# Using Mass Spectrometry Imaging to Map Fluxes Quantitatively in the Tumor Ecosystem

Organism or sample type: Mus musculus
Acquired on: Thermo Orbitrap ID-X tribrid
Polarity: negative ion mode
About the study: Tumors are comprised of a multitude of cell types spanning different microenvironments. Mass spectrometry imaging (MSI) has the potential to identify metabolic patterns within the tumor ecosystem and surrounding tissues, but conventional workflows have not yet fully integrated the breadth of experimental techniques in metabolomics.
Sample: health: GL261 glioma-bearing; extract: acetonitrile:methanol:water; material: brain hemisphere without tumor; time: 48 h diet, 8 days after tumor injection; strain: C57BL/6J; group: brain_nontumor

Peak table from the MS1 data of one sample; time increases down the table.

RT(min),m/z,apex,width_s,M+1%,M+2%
7.39,225.062,1.0e4,9,-,-
7.39,281.042,8.7e3,9,-,-
7.39,283.054,8.0e3,7,-,-
7.39,285.019,7.6e3,7,-,-
7.39,73.021,6.7e3,11,-,-
7.39,125.024,6.6e3,11,-,-
7.39,300.979,6.0e3,9,-,-
7.39,321.064,4.8e3,9,-,-
7.39,156.936,4.7e3,13,-,-
7.39,560.136,4.3e3,9,-,-
7.39,322.074,4.2e3,7,-,-
7.39,72.017,4.0e3,13,-,-
7.39,198.918,4.0e3,13,-,-
7.39,184.073,3.8e3,11,-,-
7.39,141.019,3.7e3,11,-,-
7.39,167.066,3.5e3,7,-,-
7.39,74.991,3.4e3,18,-,-
7.39,124.007,3.3e3,26,-,-
7.39,77.970,3.3e3,47,-,-
7.39,259.971,3.1e3,24,-,-
7.39,223.046,3.1e3,9,-,-
7.39,235.005,2.9e3,11,-,-
7.39,263.037,2.6e3,11,-,-
7.39,183.069,2.6e3,11,-,-
7.39,274.873,2.5e3,26,-,-
7.39,129.019,2.5e3,9,-,-
7.39,342.057,2.4e3,9,-,-
7.39,357.947,2.2e3,18,-,-
7.39,235.913,2.2e3,7,-,-
7.39,377.922,2.1e3,9,-,-
7.39,136.032,1.8e3,11,-,-
7.39,351.074,1.8e3,15,-,-
7.42,265.043,3.3e4,9,-,-
7.42,259.023,2.7e4,9,10,9
7.42,325.077,2.6e4,9,-,-
7.42,156.946,2.6e4,30,-,-
7.42,234.914,1.9e4,17,-,-
7.42,194.906,1.3e4,9,-,-
7.42,322.066,9.0e3,7,-,-
7.42,359.120,8.9e3,9,-,-
7.42,216.929,8.8e3,19,-,-
7.42,299.015,8.7e3,11,-,-
7.42,262.033,7.6e3,7,-,-
7.42,278.982,7.0e3,9,-,-
7.42,314.881,6.1e3,11,-,-
7.42,201.038,5.8e3,11,-,-
7.42,154.062,5.3e3,11,-,-
7.42,264.040,5.1e3,7,-,-
7.42,122.907,5.0e3,21,-,-
7.42,314.907,4.4e3,7,-,-
7.42,324.081,4.3e3,7,-,-
7.42,363.021,4.3e3,13,-,-
7.42,182.066,4.0e3,13,-,-
7.42,149.056,3.6e3,11,-,-
7.42,272.934,3.5e3,28,-,-
7.42,283.031,3.2e3,7,-,-
7.42,320.075,2.9e3,7,-,-
7.42,356.862,2.9e3,20,-,-
7.42,118.918,2.8e3,20,-,-
7.42,71.014,2.8e3,9,-,-
7.42,75.000,2.6e3,11,-,-
7.42,175.947,2.5e3,15,-,-
7.42,154.947,2.3e3,11,-,-
7.42,336.887,2.3e3,9,-,-
7.42,217.989,2.1e3,15,-,-
7.42,221.012,2.1e3,7,-,-
7.42,176.944,2.1e3,9,-,-
7.45,207.015,2.6e4,11,8,-
7.45,116.929,2.2e4,9,-,-
7.45,126.905,1.1e4,17,-,-
7.45,149.009,6.5e3,7,-,-
7.45,193.035,5.9e3,13,-,-
7.45,560.143,5.9e3,9,-,-
7.45,75.009,5.7e3,19,-,-
7.45,453.079,5.3e3,11,-,-
7.45,105.936,5.0e3,13,-,-
7.45,454.085,4.6e3,11,-,-
7.45,178.051,3.4e3,15,-,-
7.45,361.008,3.0e3,7,-,-
7.45,205.035,2.5e3,19,-,-
7.45,297.956,2.3e3,17,-,-
7.45,139.043,2.2e3,13,-,-
7.45,210.052,2.0e3,11,-,-
7.45,355.011,1.9e3,9,-,-
7.45,87.003,1.7e3,7,-,-
7.48,134.047,8.1e3,11,16,25
7.48,174.041,8.1e3,9,-,-
7.48,253.057,5.9e3,13,-,-
7.48,99.926,4.8e3,11,-,-
7.48,209.049,3.7e3,11,-,-
7.48,152.986,2.2e3,13,-,-
7.48,543.033,1.8e3,11,-,-
7.52,166.054,9.6e3,15,-,-
7.52,178.052,8.1e3,38,-,-
7.52,189.052,5.1e3,9,-,-
7.52,85.030,4.2e3,9,-,-
7.52,74.025,2.5e3,11,-,-
7.52,78.967,2.1e3,39,-,-
7.52,208.045,2.1e3,9,-,-
7.52,193.065,1.9e3,8,-,-
7.55,180.061,2.8e4,8,-,-
7.55,252.925,1.0e4,30,-,-
7.55,172.958,9.2e3,8,-,-
7.55,154.947,9.1e3,8,-,-
7.55,242.052,6.1e3,10,-,-
7.55,100.986,4.8e3,17,-,-
7.55,93.019,4.5e3,17,-,-
7.55,312.891,4.3e3,28,-,-
7.55,276.896,3.9e3,17,-,-
7.55,147.030,3.4e3,13,-,-
7.55,291.040,3.3e3,10,-,-
7.55,150.059,2.7e3,26,-,-
7.55,151.063,2.5e3,24,-,-
7.55,196.928,2.1e3,6,-,-
7.55,101.061,1.9e3,40,-,-
7.55,314.890,1.7e3,45,-,-
7.58,174.957,2.8e4,8,-,-
7.58,112.052,1.8e4,13,-,-
7.58,95.980,1.2e4,10,-,-
7.58,76.969,1.1e4,10,-,-
7.58,96.977,8.3e3,20,-,-
7.58,154.062,6.1e3,8,-,-
7.58,172.001,5.0e3,11,-,-
7.58,296.057,4.8e3,11,-,-
7.58,118.918,4.5e3,25,-,-
7.58,289.033,3.4e3,8,-,-
7.58,180.952,3.1e3,38,-,-
7.58,136.962,2.8e3,23,-,-
7.58,294.050,2.6e3,10,-,-
7.58,91.040,2.5e3,22,-,-
7.58,293.047,2.5e3,10,-,-
7.58,106.069,2.1e3,8,-,-
7.58,292.044,1.8e3,8,-,-
7.61,241.012,1.6e4,11,-,-
7.61,231.135,1.5e4,11,-,-
7.61,177.051,9.7e3,13,-,-
7.61,221.030,8.7e3,11,-,-
7.61,88.040,8.1e3,15,-,-
7.61,92.022,5.8e3,15,-,-
7.61,179.020,4.5e3,8,-,-
7.61,221.060,2.7e3,10,-,-
7.64,174.041,2.1e4,10,13,25
7.64,178.054,2.0e4,10,-,-
7.64,179.057,1.8e4,8,-,-
7.64,577.088,1.1e4,10,45,-
7.64,193.035,1.0e4,10,-,-
7.64,91.031,9.4e3,11,-,-
7.64,578.090,7.8e3,8,-,-
7.64,580.098,6.7e3,10,-,-
7.64,83.025,6.5e3,24,-,-
7.64,327.071,5.2e3,10,-,-
7.64,117.929,4.7e3,27,-,-
7.64,266.088,4.1e3,10,-,-
7.64,121.041,3.9e3,23,-,-
7.64,149.045,3.7e3,10,-,-
7.64,116.035,3.0e3,17,-,-
7.64,147.030,2.8e3,15,-,-
7.64,80.975,2.6e3,47,-,-
7.64,114.934,2.2e3,11,-,-
7.64,143.916,2.1e3,11,-,-
7.64,140.917,1.9e3,15,-,-
7.64,324.060,1.8e3,6,-,-
7.64,130.051,1.8e3,61,-,-
7.64,326.067,1.7e3,8,-,-
7.68,568.057,1.4e4,8,39,-
7.68,570.064,1.2e4,10,-,-
7.68,569.060,1.1e4,11,-,-
7.68,579.095,1.0e4,10,-,-
7.68,179.020,1.0e4,10,-,-
7.68,576.084,9.3e3,8,-,-
7.68,104.043,9.3e3,17,-,-
7.68,575.081,8.3e3,10,-,-
7.68,565.046,8.2e3,10,-,-
7.68,574.078,8.1e3,10,-,-
7.68,191.020,6.6e3,42,-,-
7.68,567.055,6.5e3,8,-,-
7.68,566.052,5.7e3,10,-,-
7.68,232.925,3.8e3,13,-,-
7.68,74.025,3.1e3,15,-,-
7.68,285.031,2.3e3,10,-,-
7.68,131.035,1.9e3,55,-,-
7.68,159.965,1.8e3,15,-,-
7.71,103.039,2.9e4,29,-,-
7.71,98.025,5.1e3,30,-,-
7.71,170.997,2.2e3,45,-,-
7.71,87.045,1.7e3,52,-,-
7.74,366.064,3.7e4,11,-,-
7.74,365.061,3.4e4,11,-,-
7.74,370.077,1.9e4,11,30,7
7.74,180.522,1.2e4,6,-,-
7.74,460.028,1.1e4,11,11,-
7.74,89.024,8.8e3,21,-,-
7.74,92.022,7.9e3,53,-,-
7.74,100.986,7.6e3,11,-,-
7.74,440.028,5.5e3,13,-,-
7.74,183.030,5.5e3,10,-,-
7.74,465.045,4.4e3,13,39,24
7.74,725.110,4.2e3,8,-,-
7.74,99.020,4.0e3,21,-,-
7.74,311.093,3.6e3,31,-,-
7.74,129.019,3.3e3,32,-,-
7.74,121.029,3.1e3,29,-,-
7.74,282.085,2.9e3,8,-,-
7.74,259.013,2.4e3,11,-,-
7.74,182.528,2.2e3,6,-,-
7.74,310.090,2.1e3,27,-,-
7.74,255.229,1.8e3,15,-,-
7.77,93.001,3.0e4,26,-,-
7.77,112.052,2.2e4,181,-,-
7.77,384.033,1.8e4,13,11,-
7.77,389.050,7.8e3,13,25,16
7.77,482.010,3.9e3,13,-,-
7.77,330.902,3.4e3,28,-,-
7.77,406.015,3.2e3,11,-,-
7.77,122.907,3.1e3,19,-,-
7.77,445.045,2.6e3,10,-,-
7.77,227.202,2.3e3,29,-,-
7.77,388.046,2.3e3,11,-,-
7.77,111.020,2.1e3,25,-,-
7.77,165.040,2.1e3,13,-,-
7.77,538.017,1.9e3,11,-,-
7.77,171.139,1.8e3,44,-,-
7.80,194.906,3.5e4,8,-,-
7.80,112.986,1.7e4,57,-,-
7.80,75.962,7.2e3,53,-,-
7.80,83.025,6.8e3,23,-,-
7.80,116.035,2.9e3,31,-,-
7.80,87.003,2.8e3,25,-,-
7.80,116.072,2.8e3,70,-,-
7.80,430.098,2.8e3,13,30,-
7.80,93.009,2.6e3,44,-,-
7.80,125.899,2.2e3,44,-,-
7.80,114.020,2.1e3,23,-,-
7.80,519.994,1.9e3,11,-,-
7.80,239.140,1.7e3,44,-,-
7.83,126.905,1.5e4,52,-,-
7.83,95.980,1.5e4,38,-,-
7.83,154.062,9.2e3,29,-,-
7.83,75.009,6.8e3,25,-,-
7.83,173.009,5.8e3,21,-,-
7.83,98.025,5.1e3,51,-,-
7.83,105.936,5.1e3,15,-,-
7.83,130.087,5.0e3,59,-,-
7.83,121.041,4.6e3,13,-,-
7.83,107.934,2.7e3,29,-,-
7.83,96.009,2.6e3,47,-,-
7.83,194.940,2.4e3,10,-,-
7.83,116.959,2.1e3,25,-,-
7.83,253.087,1.8e3,10,-,-
7.83,103.999,1.7e3,29,-,-
7.87,166.054,1.5e4,40,-,-
7.87,180.061,1.2e4,13,-,-
7.87,90.028,1.0e4,54,-,-
7.87,118.997,5.7e3,11,-,-
7.87,157.123,5.6e3,68,12,-
7.87,87.009,5.3e3,19,-,-
7.87,402.995,4.4e3,10,-,-
7.87,281.249,3.9e3,46,-,-
7.87,173.957,3.7e3,19,-,-
7.87,265.020,3.7e3,11,-,-
7.87,142.051,2.9e3,54,-,-
7.87,78.967,2.7e3,29,-,-
7.87,160.949,2.3e3,29,-,-
7.87,192.911,2.2e3,38,-,-
7.87,161.045,1.7e3,12,-,-
7.90,172.958,3.3e4,19,-,-
7.90,154.947,2.9e4,11,-,-
7.90,93.001,2.8e4,8,-,-
7.90,283.115,2.4e4,10,-,-
7.90,235.954,2.2e4,21,-,-
7.90,282.112,1.9e4,10,-,-
7.90,284.119,1.8e4,10,-,-
7.90,281.109,1.3e4,10,-,-
7.90,280.105,1.3e4,10,-,-
7.90,285.122,1.1e4,10,-,-
7.90,241.060,9.6e3,15,-,-
7.90,279.102,9.4e3,10,-,-
7.90,281.005,6.6e3,19,-,-
7.90,195.906,6.4e3,36,-,-
7.90,278.099,5.4e3,10,-,-
7.90,337.000,5.2e3,19,-,-
7.90,272.883,5.1e3,17,-,-
7.90,166.957,5.0e3,21,-,-
7.90,356.999,4.3e3,12,-,-
7.90,196.939,4.2e3,13,-,-
7.90,279.036,4.1e3,10,-,-
7.90,232.925,3.9e3,19,-,-
7.90,196.929,3.6e3,19,-,-
7.90,158.944,3.2e3,19,-,-
7.90,277.095,3.0e3,10,-,-
7.90,80.965,3.0e3,47,-,-
7.90,318.094,2.7e3,10,-,-
7.90,378.981,2.6e3,8,-,-
7.90,264.040,2.3e3,8,-,-
7.90,254.016,1.7e3,31,-,-
7.93,88.988,2.9e4,12,-,-
7.93,209.030,7.6e3,27,-,-
7.93,270.812,5.1e3,46,-,-
7.93,88.987,3.9e3,12,-,-
7.93,90.971,3.6e3,29,-,-
7.93,74.025,3.1e3,19,-,-
7.93,118.951,2.5e3,19,-,-
7.93,136.962,2.3e3,17,-,-
7.93,313.931,2.2e3,25,-,-
7.93,276.932,1.8e3,17,-,-
7.93,263.042,1.8e3,13,-,-
7.96,255.233,3.3e4,46,14,-
7.96,156.946,2.3e4,12,-,-
7.96,511.006,1.8e4,10,30,26
7.96,283.264,1.7e4,46,20,-
7.96,101.024,1.5e4,80,6,-
7.96,128.035,1.4e4,55,9,-
7.96,100.986,9.6e3,27,-,-
7.96,527.958,6.6e3,10,23,-
7.96,144.975,5.4e3,29,-,-
7.96,237.125,5.3e3,42,-,-
7.96,510.002,5.0e3,10,-,-
7.96,194.940,4.6e3,10,-,-
7.96,102.056,4.1e3,48,-,-
7.96,188.939,2.9e3,17,-,-
7.96,87.003,2.7e3,13,-,-
7.96,117.019,2.7e3,46,-,-
7.96,155.947,2.7e3,21,-,-
7.96,261.073,2.5e3,8,-,-
7.96,243.062,2.5e3,8,-,-
7.96,317.099,2.3e3,8,-,-
7.96,252.491,2.2e3,8,-,-
7.96,224.916,2.0e3,17,-,-
7.96,263.475,1.9e3,10,-,-
7.96,143.108,1.9e3,34,-,-
7.96,234.933,1.8e3,19,-,-
7.96,431.038,1.7e3,10,-,-
7.99,104.043,1.0e4,31,-,-
7.99,96.977,9.4e3,38,-,-
7.99,293.176,8.5e3,42,21,-
7.99,134.047,7.3e3,21,-,-
7.99,174.041,5.3e3,8,-,-
7.99,527.971,5.0e3,10,-,-
7.99,156.944,4.0e3,33,-,-
7.99,508.998,3.6e3,10,-,-
7.99,99.020,3.6e3,31,-,-
7.99,122.968,3.3e3,21,-,-
7.99,125.900,3.2e3,52,-,-
7.99,172.956,3.2e3,21,-,-
7.99,91.040,3.1e3,19,-,-
7.99,426.022,3.1e3,12,-,-
7.99,262.963,3.0e3,12,-,-
7.99,113.036,3.0e3,17,-,-
7.99,532.975,2.4e3,10,-,-
7.99,236.953,2.1e3,17,-,-
7.99,146.046,1.8e3,31,-,-
7.99,124.040,1.7e3,65,-,-
8.03,89.024,1.3e4,17,-,-
8.03,91.031,8.4e3,19,-,-
8.03,196.939,5.7e3,12,-,-
8.03,247.057,4.0e3,10,-,-
8.03,148.040,3.4e3,88,-,-
8.03,265.973,3.2e3,13,-,-
8.03,304.079,2.3e3,13,-,-
8.03,203.104,2.3e3,8,-,-
8.03,198.954,2.0e3,25,-,-
8.06,93.001,3.1e4,49,-,-
8.06,187.995,2.8e4,10,-,-
8.06,236.024,1.4e4,10,-,-
8.06,177.022,8.3e3,8,-,-
8.06,178.025,6.3e3,6,-,-
8.06,179.029,5.7e3,8,-,-
8.06,121.041,5.1e3,31,-,-
8.06,121.029,4.2e3,21,-,-
8.06,79.957,3.9e3,10,-,-
8.06,129.019,3.9e3,17,-,-
8.06,165.040,3.0e3,12,-,-
8.06,116.959,3.0e3,17,-,-
8.06,229.047,2.7e3,8,-,-
8.06,96.985,2.3e3,25,-,-
8.06,253.218,2.2e3,36,-,-
8.06,240.037,2.1e3,8,-,-
8.06,135.045,1.9e3,46,-,-
8.06,199.170,1.9e3,36,-,-
8.09,96.960,3.3e4,13,-,-
8.09,151.038,8.5e3,8,-,-
8.09,88.040,7.4e3,25,-,-
8.09,94.979,7.1e3,21,-,-
8.09,123.902,6.8e3,29,-,-
8.09,175.015,5.3e3,8,-,-
8.09,401.061,3.7e3,11,-,-
8.09,75.009,3.3e3,21,-,-
8.09,333.092,2.9e3,10,-,-
8.09,206.968,2.5e3,13,-,-
8.09,118.942,2.5e3,13,-,-
8.09,111.020,2.1e3,17,-,-
8.12,306.094,3.5e4,10,-,-
8.12,294.103,3.2e4,11,-,-
8.12,290.090,3.0e4,11,-,-
8.12,295.106,2.6e4,11,-,-
8.12,296.110,2.4e4,10,-,-
8.12,293.100,2.3e4,11,-,-
8.12,289.087,1.6e4,11,-,-
8.12,292.097,1.5e4,11,-,-
8.12,288.083,1.3e4,10,-,-
